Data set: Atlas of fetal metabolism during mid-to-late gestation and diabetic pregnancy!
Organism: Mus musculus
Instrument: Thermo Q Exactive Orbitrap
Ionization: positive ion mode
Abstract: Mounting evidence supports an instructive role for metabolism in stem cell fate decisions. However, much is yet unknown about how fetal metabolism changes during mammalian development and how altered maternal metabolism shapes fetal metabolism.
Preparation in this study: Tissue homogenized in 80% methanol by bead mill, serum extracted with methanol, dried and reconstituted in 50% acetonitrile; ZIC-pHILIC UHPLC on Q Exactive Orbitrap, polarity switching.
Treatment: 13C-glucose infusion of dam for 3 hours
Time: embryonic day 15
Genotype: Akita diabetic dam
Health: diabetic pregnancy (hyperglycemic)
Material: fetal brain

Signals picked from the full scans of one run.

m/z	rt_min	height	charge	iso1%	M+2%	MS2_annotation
147.1227	7.50	3.2e5	-	-	-
129.0652	7.50	2.5e5	-	-	-
147.0755	7.55	8.2e7	1	8	4
130.0495	7.55	1.2e7	1	9	4
230.0943	7.55	7.8e5	1	10	-	Ergothioneine, C9H15N3O2S [M+H]+
148.0726	7.55	7.3e5	-	-	-
238.0907	7.55	2.9e5	-	-	-
434.1409	7.60	4.2e5	1	26	-
473.1170	7.60	3.7e5	1	19	-
358.1619	7.60	2.6e5	-	-	-
190.1174	7.65	6.9e5	1	8	-
295.1117	7.65	2.8e5	-	-	-
148.0790	7.70	3.2e6	-	-	-
446.1838	7.70	1.2e6	1	19	-	C16H32NO13+
278.1230	7.70	5.7e5	1	18	-
270.0624	7.70	4.9e5	1	16	-
291.0829	7.70	4.4e5	1	18	-
146.0916	7.70	3.6e5	-	-	-
288.0729	7.75	1.3e7	1	14	5	C8H18NO8S+
294.0929	7.75	1.7e6	-	-	-
106.0496	7.75	1.5e6	1	9	-
190.0698	7.75	7.3e5	-	-	-
266.1217	7.75	6.1e5	1	21	-
315.1563	7.80	1.6e6	1	15	6
435.1252	7.80	8.9e5	1	23	14
146.1167	7.80	6.3e5	-	-	-
104.0819	7.80	4.8e5	-	-	-
104.0598	7.80	3.5e5	-	-	-
391.1355	7.80	3.4e5	1	20	-
305.0994	7.80	2.5e5	-	-	-
104.0704	7.84	4.0e7	1	7	3
216.0619	7.84	3.8e6	1	6	-
87.0441	7.84	2.6e6	1	6	3
86.0601	7.84	2.0e6	1	7	3
471.1379	7.84	1.2e6	1	23	6
184.0550	7.84	8.9e5	-	-	-
184.0928	7.84	4.3e5	-	-	-
184.0396	7.84	4.2e5	-	-	-
184.0516	7.84	2.7e5	-	-	-
148.0596	7.89	3.9e7	1	13	9	glutamic acid, C5H9NO4 [M+H]+
184.0464	7.89	3.1e6	1	6	-
184.0633	7.89	2.8e6	-	-	-
162.0752	7.89	1.2e6	-	-	-
184.0792	7.89	1.2e6	-	-	-
184.0608	7.89	1.0e6	-	-	-
399.1267	7.89	9.2e5	1	13	-
184.0892	7.89	8.6e5	-	-	-
184.0833	7.89	8.5e5	-	-	-
315.1411	7.89	7.9e5	-	-	-
184.1372	7.89	6.3e5	-	-	-
184.0858	7.89	6.3e5	-	-	-
184.0944	7.89	5.4e5	-	-	-
184.2706	7.89	2.7e5	-	-	-
184.0723	7.94	3.8e8	1	5	1	C5H15NO4P+
367.1371	7.94	3.4e7	1	10	2	C10H29N2O8P2+
124.9990	7.94	4.5e5	-	-	-
104.0585	7.94	4.2e5	-	-	-
148.0395	7.94	3.5e5	-	-	-
102.0549	7.94	3.0e5	-	-	-
184.0443	7.99	3.5e6	1	5	-
184.0647	7.99	2.6e6	-	-	-
184.0809	7.99	2.0e6	-	-	-
395.1587	7.99	1.5e6	1	13	6
76.0396	7.99	1.3e6	-	-	-
427.1034	7.99	6.6e5	1	15	-
184.1069	7.99	6.5e5	-	-	-
98.9834	7.99	3.1e5	-	-	-
184.1012	8.04	2.5e6	1	3	-
184.0374	8.04	4.9e5	-	-	-
162.0752	8.09	5.4e6	1	7	5
206.0542	8.09	7.3e5	-	-	-
184.1408	8.09	4.8e5	-	-	-
359.1665	8.09	2.8e5	-	-	-
176.0545	8.14	8.8e6	1	7	1
176.1021	8.14	5.5e6	1	8	-
158.0439	8.14	1.2e6	1	6	-
159.0755	8.14	8.4e5	1	10	-	C6H11N2O3+
168.0428	8.14	3.5e5	-	-	-
144.0648	8.14	3.2e5	-	-	-
381.1007	8.14	2.6e5	-	-	-
134.0441	8.20	6.1e6	1	9	4	C4H7NO4 [M+H]+
399.1420	8.20	4.3e6	1	17	4	S-adenosyl-L-methionine, C15H22N6O5S [M+H]+
262.0490	8.20	2.3e6	1	4	-
245.1117	8.20	3.8e5	-	-	-
118.0607	8.25	1.5e6	1	4	-
489.1117	8.30	3.5e6	1	16	3	Citicoline, C14H26N4O11P2 [M+H]+
173.0201	8.30	1.2e6	1	6	-
245.0595	8.30	5.2e5	-	-	-
276.1173	8.35	5.8e5	1	13	-
310.1112	8.35	4.4e5	1	19	13
260.0514	8.35	2.7e5	-	-	-
322.0352	8.40	7.4e5	1	6	8
423.0762	8.45	1.9e6	1	9	-
231.0962	8.45	7.1e5	1	9	-
395.1067	8.45	6.3e5	1	12	-
819.1199	8.45	2.8e5	1	27	-
634.1110	8.45	2.5e5	-	-	-
325.0410	8.45	2.5e5	1	11	-
212.0421	8.51	2.1e7	1	5	1
608.0851	8.51	1.9e6	1	21	7
423.1282	8.51	8.6e5	1	14	-
625.1116	8.51	6.7e5	1	26	7
204.0856	8.51	5.4e5	1	9	-
191.0652	8.51	4.2e5	1	6	-
192.0314	8.56	3.4e6	1	9	4
428.0340	8.56	1.8e6	1	12	3
195.0415	8.56	3.0e5	-	-	-
353.0599	8.61	1.4e6	1	7	-
241.0474	8.67	2.7e5	-	-	-
142.0257	8.72	1.9e7	1	0	1
143.0290	8.72	4.3e5	-	-	-
325.0903	8.72	3.4e5	1	8	-
156.0760	8.77	9.2e6	1	6	-	C6H9N3O2 [M+H]+
283.0437	8.77	2.9e6	1	5	1	C4H17N2O8P2+
424.0618	8.77	1.2e6	1	7	3
353.1119	8.77	9.7e5	1	10	5
565.0802	8.77	5.0e5	1	9	-
110.0710	8.77	3.2e5	1	5	-
305.0254	8.82	2.5e5	-	-	-
164.0074	8.88	3.4e5	-	-	-
268.1010	8.88	2.6e5	1	10	-	C9H18NO8+
338.0742	8.98	2.8e5	1	9	-
203.0515	9.09	5.9e6	1	7	1
244.0778	9.09	1.7e6	1	9	-
171.1119	9.09	1.7e6	1	8	1	C8H15N2O2+
198.0962	9.09	1.7e6	1	6	-
447.0649	9.09	1.4e6	1	13	3
383.1135	9.09	6.2e5	1	14	-
120.0651	9.09	4.0e5	1	4	-
191.0652	9.20	3.8e5	1	7	-
243.0250	9.20	3.1e5	1	14	8
204.0604	9.25	4.4e5	-	-	-
273.0353	9.25	3.9e5	1	22	13
310.1112	9.25	3.9e5	1	24	15
247.1022	9.25	3.0e5	1	8	-
291.1281	9.35	3.9e5	1	17	6
333.0576	9.40	2.6e5	1	9	-
337.1697	9.46	1.8e6	1	18	7
309.1637	9.46	7.3e5	1	20	6
584.0853	9.46	7.0e5	1	26	13	Uridine diphosphate glucose, C15H24N2O17P2 [M+NH4]+
226.0544	9.46	3.3e5	1	7	-
427.0926	9.46	3.0e5	1	15	6
405.0069	9.46	2.5e5	1	10	-
212.0899	9.51	4.4e5	-	-	-
239.1376	9.56	4.8e5	1	13	-	C12H19N2O3+
422.0334	9.56	2.7e5	1	12	-
212.0938	9.61	2.6e7	1	7	5	C7H18NO4S+
508.0002	9.61	5.2e6	1	12	4
570.9956	9.61	8.9e5	1	26	16
194.0836	9.61	5.5e5	1	9	5
529.9669	9.61	4.4e5	1	25	17
525.0265	9.61	3.3e5	1	12	-
278.0619	9.67	1.0e6	1	14	8
243.0727	9.72	6.3e5	-	-	-
261.0355	9.72	5.9e5	1	15	8
242.6406	9.72	3.4e5	2	20	-
225.0146	9.72	3.2e5	1	13	8
375.1123	9.72	3.1e5	1	16	-
175.1433	9.82	1.4e6	1	9	-	C8H19N2O2+
131.1173	9.87	2.8e5	1	12	7
305.0960	9.93	8.7e6	1	13	2
631.1668	9.93	1.4e6	1	25	6	C22H32N4NaO16+
408.1588	9.93	1.0e6	1	16	3
148.0597	9.93	8.3e5	-	-	-
327.0779	9.98	1.4e6	1	12	2
538.1646	9.98	2.9e5	1	22	-
475.2007	9.98	2.5e5	1	21	-
343.0517	10.03	4.2e5	1	13	6
613.1556	10.14	1.5e7	1	26	10
307.0814	10.14	1.0e7	2	27	-
308.0799	10.14	7.4e5	2	24	-
309.1637	10.14	5.9e5	1	14	3
635.1378	10.19	6.2e5	1	25	10
104.1068	10.25	9.2e6	-	-	-
203.1493	10.30	3.2e6	1	8	-	C8H19N4O2+
263.0857	10.36	3.3e5	1	10	-
711.1223	10.36	2.7e5	1	28	16
104.1068	10.41	2.0e7	1	0	-
105.1101	10.41	1.2e6	1	2	-
501.9993	10.69	7.5e5	1	12	4
215.0149	10.74	2.0e6	1	17	11
210.0599	10.74	1.0e6	1	17	10
230.9889	10.74	2.7e5	1	16	10
189.1588	11.02	2.0e6	1	9	-	C9H21N2O2+
191.1380	11.08	7.0e5	1	8	-
133.0965	11.19	4.2e6	1	0	1
116.0703	11.19	1.0e6	1	6	1
115.0863	11.25	3.6e5	1	6	-
134.0999	11.25	2.8e5	-	-	-
100.1120	11.48	5.4e5	1	7	-	C6H14N+
189.1336	11.60	5.8e5	1	7	-	Targinine, C7H16N4O2 [M+H]+
161.1276	11.71	3.6e6	1	8	-	N-Methyllysine, C7H16N2O2 [M+H]+
169.0938	12.35	9.3e5	-	-	-
191.0756	12.35	2.5e5	-	-	-
358.1983	12.40	2.0e6	1	14	4
293.2164	12.40	4.6e5	1	12	-
147.1120	12.45	2.7e7	1	0	-
148.1153	12.45	1.8e6	1	2	-
130.0857	12.45	1.6e6	1	8	1	C6H12NO2+
468.1796	12.51	3.9e6	1	19	4
